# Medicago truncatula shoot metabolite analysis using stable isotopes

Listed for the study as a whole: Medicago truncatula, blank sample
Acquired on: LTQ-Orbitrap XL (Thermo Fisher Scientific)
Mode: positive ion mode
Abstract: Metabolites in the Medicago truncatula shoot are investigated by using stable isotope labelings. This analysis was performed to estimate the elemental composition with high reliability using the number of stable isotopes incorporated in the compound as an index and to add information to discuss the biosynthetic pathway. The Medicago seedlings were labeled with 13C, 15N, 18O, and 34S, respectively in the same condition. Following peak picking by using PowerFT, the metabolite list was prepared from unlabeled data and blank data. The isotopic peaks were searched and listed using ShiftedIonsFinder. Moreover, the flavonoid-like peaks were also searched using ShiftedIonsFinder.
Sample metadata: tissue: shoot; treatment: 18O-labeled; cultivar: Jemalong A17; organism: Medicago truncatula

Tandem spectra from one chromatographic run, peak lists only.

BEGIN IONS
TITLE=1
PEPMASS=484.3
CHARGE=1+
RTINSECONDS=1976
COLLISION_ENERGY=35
231.1 184
249.0 999
283.9 43
304.8 81
322.5 54
359.1 42
392.7 113
END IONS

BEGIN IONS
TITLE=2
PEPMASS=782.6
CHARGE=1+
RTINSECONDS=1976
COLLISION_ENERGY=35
488.7 168
502.5 187
520.5 100
599.8 100
605.6 94
615.0 103
697.4 140
723.4 999
738.6 352
764.4 309
END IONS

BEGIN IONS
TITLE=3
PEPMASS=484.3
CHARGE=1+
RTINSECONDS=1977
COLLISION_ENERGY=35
231.1 137
248.9 999
304.7 124
322.6 57
392.7 139
END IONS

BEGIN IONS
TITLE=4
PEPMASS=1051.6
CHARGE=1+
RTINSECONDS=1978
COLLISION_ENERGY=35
391.6 564
585.4 633
725.5 999
750.5 474
805.6 428
889.1 415
977.9 532
1001.9 332
1007.7 659
1019.7 407
END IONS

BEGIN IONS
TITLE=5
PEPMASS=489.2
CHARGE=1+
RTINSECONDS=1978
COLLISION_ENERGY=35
287.1 757
357.2 256
401.3 130
431.3 999
END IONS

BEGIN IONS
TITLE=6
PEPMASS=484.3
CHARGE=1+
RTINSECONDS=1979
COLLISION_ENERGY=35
144.9 67
231.2 182
249.0 999
250.0 651
305.5 124
339.3 66
392.9 222
393.7 89
441.3 122
467.3 129
END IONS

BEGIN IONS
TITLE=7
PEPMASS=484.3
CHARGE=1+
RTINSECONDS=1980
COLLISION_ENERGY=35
231.1 136
249.0 999
304.7 124
322.6 51
392.9 97
END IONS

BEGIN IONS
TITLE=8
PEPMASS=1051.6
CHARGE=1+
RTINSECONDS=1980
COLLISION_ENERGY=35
383.2 333
662.7 392
722.7 877
727.2 999
831.5 508
852.3 334
865.4 376
882.3 796
889.5 558
1007.7 447
END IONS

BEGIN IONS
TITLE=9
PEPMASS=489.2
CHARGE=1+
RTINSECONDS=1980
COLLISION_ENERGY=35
287.1 741
357.2 249
401.3 127
431.3 999
END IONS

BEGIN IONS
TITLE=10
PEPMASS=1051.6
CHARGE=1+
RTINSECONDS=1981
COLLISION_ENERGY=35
649.6 688
768.3 364
853.7 551
909.6 558
979.4 859
990.7 699
1006.6 466
1008.8 999
1025.6 855
1034.1 385
END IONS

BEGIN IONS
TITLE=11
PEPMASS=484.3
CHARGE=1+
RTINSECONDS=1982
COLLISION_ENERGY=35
231.1 137
249.0 999
304.8 124
392.8 119
END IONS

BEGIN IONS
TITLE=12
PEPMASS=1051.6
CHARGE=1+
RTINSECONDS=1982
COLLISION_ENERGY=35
515.5 409
727.7 679
871.6 361
944.4 463
979.1 630
988.5 999
1003.3 314
1007.4 611
1019.2 548
1024.9 603
END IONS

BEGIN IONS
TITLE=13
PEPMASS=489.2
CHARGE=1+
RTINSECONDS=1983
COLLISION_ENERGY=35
287.1 758
357.2 253
401.3 130
431.3 999
END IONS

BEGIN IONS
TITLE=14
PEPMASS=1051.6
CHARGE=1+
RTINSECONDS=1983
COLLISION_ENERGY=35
576.6 254
579.6 449
727.4 136
786.4 153
860.3 494
861.6 136
904.4 685
1002.7 614
1004.4 147
1008.7 999
END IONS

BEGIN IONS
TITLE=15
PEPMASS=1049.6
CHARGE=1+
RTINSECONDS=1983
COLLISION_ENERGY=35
698.5 547
717.7 999
766.4 345
794.3 704
803.6 269
869.2 257
887.5 411
895.7 694
1003.6 518
1014.6 313
END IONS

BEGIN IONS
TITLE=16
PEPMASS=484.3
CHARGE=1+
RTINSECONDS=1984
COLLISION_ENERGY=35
231.2 130
249.0 999
304.7 133
322.7 52
392.8 115
END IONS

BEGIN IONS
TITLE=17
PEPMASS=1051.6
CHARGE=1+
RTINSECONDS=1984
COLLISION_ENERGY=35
727.5 358
742.8 515
803.5 445
811.6 476
845.9 419
889.7 902
933.1 999
1007.6 618
1015.7 622
1033.0 510
END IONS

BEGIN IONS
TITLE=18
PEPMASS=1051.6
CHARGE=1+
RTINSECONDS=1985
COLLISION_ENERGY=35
512.1 303
665.3 214
733.6 193
907.0 429
989.4 308
1003.0 262
1006.0 500
1008.6 999
1020.9 397
1034.7 299
END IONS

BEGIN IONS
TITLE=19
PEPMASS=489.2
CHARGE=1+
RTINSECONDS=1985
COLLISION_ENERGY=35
287.1 761
357.2 257
401.2 143
431.3 999
END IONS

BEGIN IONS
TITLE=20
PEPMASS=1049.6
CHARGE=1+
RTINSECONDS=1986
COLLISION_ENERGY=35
556.3 236
583.3 300
647.6 489
740.4 381
963.4 481
985.6 249
1003.4 256
1005.6 999
1013.6 435
1031.6 528
END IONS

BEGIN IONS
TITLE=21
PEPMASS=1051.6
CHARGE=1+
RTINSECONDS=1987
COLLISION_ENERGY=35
425.4 705
515.4 264
583.4 911
601.3 262
673.2 201
722.9 325
724.9 288
903.1 897
904.3 760
905.2 999
END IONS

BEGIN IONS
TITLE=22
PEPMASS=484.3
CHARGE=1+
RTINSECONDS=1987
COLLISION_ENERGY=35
231.1 169
248.4 116
249.1 999
304.0 44
304.9 96
322.6 49
359.1 51
392.9 109
END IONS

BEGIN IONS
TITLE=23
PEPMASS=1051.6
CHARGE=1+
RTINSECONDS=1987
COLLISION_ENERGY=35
339.8 273
405.2 340
544.7 436
801.4 393
814.3 579
889.5 741
978.1 999
989.5 278
1008.4 849
1034.6 480
END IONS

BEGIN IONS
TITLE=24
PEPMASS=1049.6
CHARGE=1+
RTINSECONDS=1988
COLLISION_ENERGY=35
423.5 282
513.3 264
581.4 442
592.5 257
903.3 999
944.2 362
964.2 260
985.5 257
988.7 455
1017.4 299
END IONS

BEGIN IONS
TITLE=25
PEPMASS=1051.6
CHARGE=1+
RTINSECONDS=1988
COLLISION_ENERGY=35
507.6 343
567.5 327
573.5 370
891.3 999
899.6 288
907.0 672
958.5 594
993.7 296
1009.7 872
1041.2 455
END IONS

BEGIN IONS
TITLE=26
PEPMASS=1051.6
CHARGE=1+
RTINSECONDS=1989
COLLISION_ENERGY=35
425.4 511
515.4 181
583.4 647
601.4 196
673.5 166
722.8 209
724.9 236
903.2 806
904.2 535
905.1 999
END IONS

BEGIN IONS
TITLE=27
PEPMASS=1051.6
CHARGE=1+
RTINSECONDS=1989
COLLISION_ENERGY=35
425.4 285
515.2 335
583.3 324
889.4 198
898.2 227
905.0 999
906.2 346
1008.5 246
1019.7 201
1034.4 230
END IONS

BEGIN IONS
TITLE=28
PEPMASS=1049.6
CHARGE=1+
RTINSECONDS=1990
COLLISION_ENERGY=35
509.4 657
642.9 822
675.2 513
824.3 657
874.1 511
885.9 540
903.4 679
908.8 603
964.5 446
986.4 999
END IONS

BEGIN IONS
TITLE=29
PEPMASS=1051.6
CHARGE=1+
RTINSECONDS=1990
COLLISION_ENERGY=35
406.6 532
485.6 691
531.1 457
877.2 565
891.8 711
898.2 415
907.3 999
990.5 439
1009.2 797
1035.7 656
END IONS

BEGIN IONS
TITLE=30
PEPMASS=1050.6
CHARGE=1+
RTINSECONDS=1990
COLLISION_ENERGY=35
431.0 999
733.5 899
823.6 368
888.6 806
END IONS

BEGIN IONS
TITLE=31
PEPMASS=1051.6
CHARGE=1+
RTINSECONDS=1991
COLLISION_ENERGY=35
425.4 483
515.3 188
583.3 730
601.2 185
673.3 188
722.9 169
724.9 185
903.1 688
904.2 380
905.2 999
END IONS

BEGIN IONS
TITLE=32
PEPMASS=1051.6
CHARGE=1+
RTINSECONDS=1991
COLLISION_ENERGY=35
405.5 101
425.5 206
515.0 208
583.5 365
673.4 189
724.8 127
888.8 89
905.0 999
988.4 154
1008.4 95
END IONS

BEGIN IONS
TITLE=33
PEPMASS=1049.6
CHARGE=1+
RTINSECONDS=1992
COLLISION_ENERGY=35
405.3 849
679.7 142
724.5 834
725.7 870
839.1 387
896.1 999
1011.2 452
END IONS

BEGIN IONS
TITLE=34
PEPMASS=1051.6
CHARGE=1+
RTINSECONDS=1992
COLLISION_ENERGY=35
360.3 216
507.5 209
585.6 191
729.1 195
850.4 220
890.3 242
898.9 520
990.0 396
990.7 999
1009.4 214
END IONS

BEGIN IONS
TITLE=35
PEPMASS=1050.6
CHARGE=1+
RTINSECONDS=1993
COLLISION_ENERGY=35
317.2 201
439.3 837
727.6 246
823.6 999
888.7 290
1032.9 386
END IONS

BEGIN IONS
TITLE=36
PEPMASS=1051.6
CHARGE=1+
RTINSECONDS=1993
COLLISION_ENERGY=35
425.3 606
515.3 196
583.4 649
601.4 151
673.3 184
722.8 221
724.9 252
903.2 681
904.3 497
905.1 999
END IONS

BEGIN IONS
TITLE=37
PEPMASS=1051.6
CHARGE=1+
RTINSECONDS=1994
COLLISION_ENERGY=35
405.3 83
425.5 221
515.4 233
582.9 188
583.5 131
585.4 87
724.8 200
742.9 85
905.1 999
988.4 197
END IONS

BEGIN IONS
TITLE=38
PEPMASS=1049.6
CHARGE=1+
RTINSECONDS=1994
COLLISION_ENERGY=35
443.5 265
520.9 579
678.6 404
690.4 265
884.3 584
903.3 999
1005.6 876
1011.5 919
1025.8 521
END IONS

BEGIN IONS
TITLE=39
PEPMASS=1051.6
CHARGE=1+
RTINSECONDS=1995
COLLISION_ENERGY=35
383.2 176
411.2 172
445.4 151
493.2 238
518.1 280
891.7 282
964.9 337
990.4 999
1005.0 221
1007.3 679
END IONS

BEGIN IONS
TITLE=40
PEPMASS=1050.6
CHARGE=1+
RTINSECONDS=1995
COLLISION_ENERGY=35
987.8 999
END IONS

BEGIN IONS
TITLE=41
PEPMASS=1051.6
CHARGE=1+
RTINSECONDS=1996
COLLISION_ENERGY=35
425.4 565
515.4 270
583.4 918
603.2 201
673.4 205
722.9 217
724.9 248
903.1 932
904.4 786
905.2 999
END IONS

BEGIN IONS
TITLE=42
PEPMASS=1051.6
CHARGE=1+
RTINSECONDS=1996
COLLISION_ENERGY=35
425.6 238
583.2 303
673.0 144
724.5 190
725.3 119
902.9 140
905.1 852
988.2 521
989.5 999
1006.7 108
END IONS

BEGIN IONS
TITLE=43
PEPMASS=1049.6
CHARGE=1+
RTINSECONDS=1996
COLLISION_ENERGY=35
323.1 155
616.3 107
673.7 160
887.6 180
985.2 230
986.5 999
1003.3 134
1005.2 119
1023.0 104
1030.4 133
END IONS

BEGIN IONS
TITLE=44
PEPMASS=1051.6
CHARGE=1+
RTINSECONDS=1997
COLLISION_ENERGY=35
483.5 166
842.7 551
921.4 439
968.7 317
990.0 646
995.6 166
997.9 552
1006.4 242
1007.5 999
1035.0 491
END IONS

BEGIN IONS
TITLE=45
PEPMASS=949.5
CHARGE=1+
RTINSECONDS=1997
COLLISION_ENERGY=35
425.5 890
455.3 541
603.1 999
785.7 819
787.6 564
822.4 545
875.7 577
876.4 869
905.7 858
931.7 467
END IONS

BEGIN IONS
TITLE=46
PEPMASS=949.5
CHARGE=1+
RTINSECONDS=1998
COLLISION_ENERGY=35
425.4 339
445.4 533
602.5 449
603.4 699
621.1 582
622.0 458
623.0 999
801.1 379
802.1 570
803.1 875
END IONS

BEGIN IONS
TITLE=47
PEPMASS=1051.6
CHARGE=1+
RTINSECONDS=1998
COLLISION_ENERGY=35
423.0 56
722.0 41
725.4 42
746.6 50
895.7 64
961.7 61
987.4 375
988.5 999
1005.5 368
1033.3 48
END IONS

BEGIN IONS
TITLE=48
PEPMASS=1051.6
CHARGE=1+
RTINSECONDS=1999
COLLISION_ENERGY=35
539.4 67
699.0 56
734.3 132
806.9 266
987.6 53
989.5 999
1006.4 185
1007.5 118
1008.8 61
1023.5 56
END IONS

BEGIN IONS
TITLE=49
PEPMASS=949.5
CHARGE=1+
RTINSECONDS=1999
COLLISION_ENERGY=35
604.3 774
681.5 520
736.8 479
809.5 426
819.3 415
865.3 553
882.5 434
906.4 999
930.2 902
932.5 594
END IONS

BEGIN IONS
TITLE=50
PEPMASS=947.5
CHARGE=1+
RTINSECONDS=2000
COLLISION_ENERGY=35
474.3 448
641.5 441
709.7 419
784.9 587
793.6 462
879.7 496
885.7 403
899.8 426
903.3 817
929.7 999
END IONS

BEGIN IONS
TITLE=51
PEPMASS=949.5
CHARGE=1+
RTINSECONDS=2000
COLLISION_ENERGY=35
425.4 331
445.4 425
601.2 309
603.3 784
621.2 463
622.2 409
623.0 651
801.2 441
802.2 470
803.1 999
END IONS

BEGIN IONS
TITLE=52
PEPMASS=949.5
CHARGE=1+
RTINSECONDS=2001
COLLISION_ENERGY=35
467.1 433
468.3 591
475.4 551
604.5 426
623.5 631
627.6 441
804.3 999
891.5 844
905.4 798
909.5 462
END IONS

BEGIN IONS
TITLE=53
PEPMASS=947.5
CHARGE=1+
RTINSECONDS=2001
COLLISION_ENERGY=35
373.0 269
554.5 335
639.3 293
679.6 537
699.2 353
785.6 999
845.8 508
862.4 331
865.7 408
929.7 386
END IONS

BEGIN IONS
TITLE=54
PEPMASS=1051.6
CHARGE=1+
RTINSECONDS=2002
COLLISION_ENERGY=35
986.6 63
987.5 163
988.5 999
993.7 112
1005.2 101
END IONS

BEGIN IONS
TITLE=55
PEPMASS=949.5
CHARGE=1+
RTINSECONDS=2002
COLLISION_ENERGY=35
493.0 561
603.3 455
605.7 373
791.5 334
802.6 521
804.3 999
805.1 387
837.0 613
900.2 598
905.5 408
END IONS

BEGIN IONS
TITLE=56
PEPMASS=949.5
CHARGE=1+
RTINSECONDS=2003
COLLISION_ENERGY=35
425.4 266
445.4 379
601.3 211
602.4 163
603.3 579
621.2 216
623.0 487
801.2 422
802.4 491
803.2 999
END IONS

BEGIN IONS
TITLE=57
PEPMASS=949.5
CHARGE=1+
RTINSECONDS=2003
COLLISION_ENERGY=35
445.2 458
446.0 185
603.3 604
622.3 284
623.3 266
624.2 241
788.0 180
803.3 999
804.2 407
931.9 271
END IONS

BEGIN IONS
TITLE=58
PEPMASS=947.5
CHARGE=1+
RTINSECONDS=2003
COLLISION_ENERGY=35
383.7 328
459.5 335
545.2 292
609.1 999
638.2 441
737.5 992
771.2 291
810.6 848
862.2 810
929.4 640
END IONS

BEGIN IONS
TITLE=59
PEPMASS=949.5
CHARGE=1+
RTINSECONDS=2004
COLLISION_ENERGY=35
581.3 679
603.2 839
623.2 476
682.5 518
805.4 458
889.8 817
907.1 999
907.9 516
918.9 667
933.2 644
END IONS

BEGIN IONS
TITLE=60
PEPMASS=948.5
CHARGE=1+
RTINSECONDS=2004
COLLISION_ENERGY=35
492.8 404
559.8 467
700.6 220
749.9 999
824.5 871
904.6 237
905.4 887
918.4 947
END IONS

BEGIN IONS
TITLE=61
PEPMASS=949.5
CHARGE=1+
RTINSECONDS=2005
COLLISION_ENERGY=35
425.4 258
445.4 366
601.3 221
602.5 228
603.4 547
621.1 239
623.0 469
801.1 555
802.4 544
803.2 999
END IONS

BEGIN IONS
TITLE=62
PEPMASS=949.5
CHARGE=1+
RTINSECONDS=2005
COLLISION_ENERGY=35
425.4 183
445.3 279
583.5 67
601.4 69
603.2 508
611.2 112
622.9 372
640.9 83
787.2 94
803.1 999
END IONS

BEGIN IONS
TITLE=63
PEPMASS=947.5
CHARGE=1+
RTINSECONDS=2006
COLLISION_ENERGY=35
804.8 999
END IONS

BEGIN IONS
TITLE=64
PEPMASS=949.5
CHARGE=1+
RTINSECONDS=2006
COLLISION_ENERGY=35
444.7 227
446.2 500
602.4 239
603.4 570
623.9 758
641.8 210
770.0 203
803.2 426
804.1 999
805.1 353
END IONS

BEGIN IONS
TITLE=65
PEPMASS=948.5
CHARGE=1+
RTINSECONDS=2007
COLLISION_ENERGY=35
828.5 999
905.4 732
END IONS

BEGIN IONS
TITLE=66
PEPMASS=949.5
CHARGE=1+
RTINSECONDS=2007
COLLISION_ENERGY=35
425.4 276
443.3 158
445.4 315
601.3 251
603.3 599
621.1 320
623.1 354
801.3 521
802.3 472
803.3 999
END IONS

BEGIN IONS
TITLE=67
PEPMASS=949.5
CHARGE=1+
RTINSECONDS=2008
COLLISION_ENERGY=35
425.3 205
445.3 323
602.7 94
603.4 420
611.2 110
622.3 83
623.0 346
787.2 84
802.5 99
803.2 999
END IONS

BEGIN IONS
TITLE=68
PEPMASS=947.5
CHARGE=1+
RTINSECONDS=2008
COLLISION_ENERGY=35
753.3 999
END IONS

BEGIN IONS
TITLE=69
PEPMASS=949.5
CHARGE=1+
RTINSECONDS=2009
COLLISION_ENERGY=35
445.5 228
446.4 170
603.6 350
604.3 563
623.2 226
624.2 325
788.1 191
803.2 196
804.1 999
805.3 223
END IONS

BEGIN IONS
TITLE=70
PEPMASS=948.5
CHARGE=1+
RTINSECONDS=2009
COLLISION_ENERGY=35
619.1 841
827.1 999
882.6 752
END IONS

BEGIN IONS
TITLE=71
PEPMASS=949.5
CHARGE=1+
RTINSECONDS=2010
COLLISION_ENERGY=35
425.3 283
445.3 387
602.6 228
603.4 544
621.0 282
622.3 200
623.1 374
801.2 532
802.4 526
803.2 999
END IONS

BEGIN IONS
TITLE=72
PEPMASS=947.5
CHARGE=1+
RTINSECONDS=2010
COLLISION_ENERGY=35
737.6 999
END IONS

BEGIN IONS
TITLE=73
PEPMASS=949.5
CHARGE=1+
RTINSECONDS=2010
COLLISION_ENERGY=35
425.4 200
445.3 320
583.4 98
601.2 62
603.2 515
611.1 137
623.1 371
641.1 70
786.9 96
803.1 999
END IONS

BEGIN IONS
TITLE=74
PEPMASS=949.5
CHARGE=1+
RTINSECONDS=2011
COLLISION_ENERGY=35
425.5 160
445.2 219
446.2 127
584.3 129
603.3 199
604.5 341
623.3 183
624.1 152
804.1 999
805.2 147
END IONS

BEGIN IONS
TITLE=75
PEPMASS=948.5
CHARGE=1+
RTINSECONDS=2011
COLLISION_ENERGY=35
355.2 999
END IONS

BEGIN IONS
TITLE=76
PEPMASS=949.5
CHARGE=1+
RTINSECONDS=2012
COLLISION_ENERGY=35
425.5 234
445.3 379
601.3 235
603.3 634
621.2 243
622.3 196
623.1 283
801.2 494
802.4 576
803.2 999
END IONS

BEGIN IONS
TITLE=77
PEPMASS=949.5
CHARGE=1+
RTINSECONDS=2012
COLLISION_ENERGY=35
425.4 233
445.4 341
583.4 86
603.3 468
611.1 128
623.2 361
640.9 95
787.1 90
802.6 195
803.2 999
END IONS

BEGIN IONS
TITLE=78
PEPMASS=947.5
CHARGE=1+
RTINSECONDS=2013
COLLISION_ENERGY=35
395.6 706
802.5 999
911.0 959
END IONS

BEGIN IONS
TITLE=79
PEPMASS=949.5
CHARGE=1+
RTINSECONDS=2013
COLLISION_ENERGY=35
425.4 589
445.3 866
603.1 477
604.8 370
605.7 384
623.1 353
803.2 999
804.9 515
805.5 539
888.2 376
END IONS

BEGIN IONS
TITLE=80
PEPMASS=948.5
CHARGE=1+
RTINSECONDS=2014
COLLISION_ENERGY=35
446.1 610
562.7 612
624.7 741
629.6 968
636.6 414
656.5 999
824.1 812
889.4 644
899.0 672
930.5 947
END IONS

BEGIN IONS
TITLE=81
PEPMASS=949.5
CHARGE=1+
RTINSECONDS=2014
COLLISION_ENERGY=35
425.4 266
445.4 373
601.4 245
602.5 199
603.4 533
621.1 312
623.1 355
801.1 514
802.3 508
803.3 999
END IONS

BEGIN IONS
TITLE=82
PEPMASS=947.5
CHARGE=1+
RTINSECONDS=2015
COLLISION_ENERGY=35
359.4 291
443.5 465
454.4 371
518.2 399
775.7 610
777.4 901
826.2 454
869.5 458
886.4 294
928.8 999
END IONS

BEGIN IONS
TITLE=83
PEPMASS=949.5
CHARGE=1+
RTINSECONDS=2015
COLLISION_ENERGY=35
445.2 232
585.4 273
601.3 224
603.3 999
622.9 460
684.7 314
787.3 684
803.5 988
804.2 619
932.4 273
END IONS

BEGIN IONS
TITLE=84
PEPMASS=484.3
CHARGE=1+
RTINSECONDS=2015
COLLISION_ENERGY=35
231.0 934
249.0 932
265.0 126
266.9 126
317.9 500
323.3 157
341.2 238
359.0 326
376.3 208
377.0 999
END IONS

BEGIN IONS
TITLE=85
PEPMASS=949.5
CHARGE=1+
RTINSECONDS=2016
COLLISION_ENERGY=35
445.4 798
446.3 999
563.4 932
611.2 659
624.0 766
749.6 842
797.3 658
805.2 658
853.8 936
933.1 861
END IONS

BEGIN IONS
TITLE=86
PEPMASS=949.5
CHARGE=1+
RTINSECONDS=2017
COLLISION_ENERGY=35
425.5 243
443.3 176
445.4 321
601.3 189
603.3 570
621.1 254
623.1 323
801.2 593
802.4 507
803.3 999
END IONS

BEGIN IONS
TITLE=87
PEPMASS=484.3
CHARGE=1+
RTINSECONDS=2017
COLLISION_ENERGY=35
231.1 824
249.0 985
264.9 199
267.1 81
317.1 106
317.9 495
323.2 132
341.1 273
359.0 360
376.8 999
END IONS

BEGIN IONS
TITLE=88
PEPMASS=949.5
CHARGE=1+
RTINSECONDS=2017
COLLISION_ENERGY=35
446.4 705
603.9 697
633.5 338
774.3 387
788.1 371
796.7 355
803.8 999
906.1 377
914.8 718
932.4 601
END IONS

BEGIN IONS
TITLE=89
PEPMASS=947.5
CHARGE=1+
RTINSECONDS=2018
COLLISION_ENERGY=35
443.4 612
450.4 435
620.7 476
743.7 454
785.3 639
801.4 999
803.4 482
863.2 496
893.8 693
929.0 418
END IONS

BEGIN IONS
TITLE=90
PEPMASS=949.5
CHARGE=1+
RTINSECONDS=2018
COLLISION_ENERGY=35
445.2 755
715.5 521
789.4 469
803.1 774
804.4 925
805.3 465
849.4 577
884.9 999
888.1 588
933.8 629
END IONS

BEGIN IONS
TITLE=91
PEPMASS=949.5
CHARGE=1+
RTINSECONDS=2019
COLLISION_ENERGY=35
425.3 294
445.3 316
601.3 243
602.6 243
603.4 577
621.0 269
623.2 390
801.1 554
802.3 519
803.3 999
END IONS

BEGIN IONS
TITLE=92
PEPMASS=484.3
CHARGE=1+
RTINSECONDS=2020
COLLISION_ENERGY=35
231.0 824
248.4 175
249.0 999
265.0 199
317.0 192
317.8 451
341.0 314
359.0 588
376.3 181
376.9 935
END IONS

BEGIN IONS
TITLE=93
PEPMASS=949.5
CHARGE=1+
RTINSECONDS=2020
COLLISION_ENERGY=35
500.4 327
603.4 212
604.6 457
624.1 706
699.4 415
701.8 351
707.3 313
804.1 999
865.4 261
932.3 972
END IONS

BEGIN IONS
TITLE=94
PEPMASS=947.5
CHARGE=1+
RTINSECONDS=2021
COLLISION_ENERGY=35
443.0 318
445.3 313
623.6 331
800.9 999
801.6 320
803.3 535
821.2 392
838.1 495
862.1 302
928.5 608
END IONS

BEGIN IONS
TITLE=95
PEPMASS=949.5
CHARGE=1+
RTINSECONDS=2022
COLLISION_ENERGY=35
445.3 416
603.4 326
787.6 501
802.7 999
803.5 446
863.5 341
892.5 330
903.4 306
905.6 809
931.4 590
END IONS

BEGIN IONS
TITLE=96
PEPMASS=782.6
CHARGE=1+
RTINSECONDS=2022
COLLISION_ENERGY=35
416.2 181
502.5 416
520.5 283
599.3 516
652.8 171
659.0 375
682.9 205
722.4 728
723.6 999
736.8 328
END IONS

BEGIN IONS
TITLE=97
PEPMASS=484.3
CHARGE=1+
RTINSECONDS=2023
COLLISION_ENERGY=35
231.0 867
249.1 921
317.2 127
317.9 304
323.2 247
341.1 320
353.0 158
359.0 999
376.9 474
466.0 167
END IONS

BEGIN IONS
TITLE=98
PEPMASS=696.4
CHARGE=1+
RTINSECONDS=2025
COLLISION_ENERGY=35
439.2 117
457.2 999
485.1 42
503.1 106
615.1 117
END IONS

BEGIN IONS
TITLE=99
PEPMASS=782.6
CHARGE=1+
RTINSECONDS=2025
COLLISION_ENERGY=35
443.4 187
502.7 265
540.4 171
599.5 344
659.3 280
722.4 708
723.5 999
736.1 247
737.9 206
738.7 180
END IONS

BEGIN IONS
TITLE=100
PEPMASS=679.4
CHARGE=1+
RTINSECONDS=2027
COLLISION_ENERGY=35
395.7 156
457.2 403
503.2 574
548.1 232
581.4 261
597.6 163
631.5 171
647.1 584
661.2 999
662.3 235
END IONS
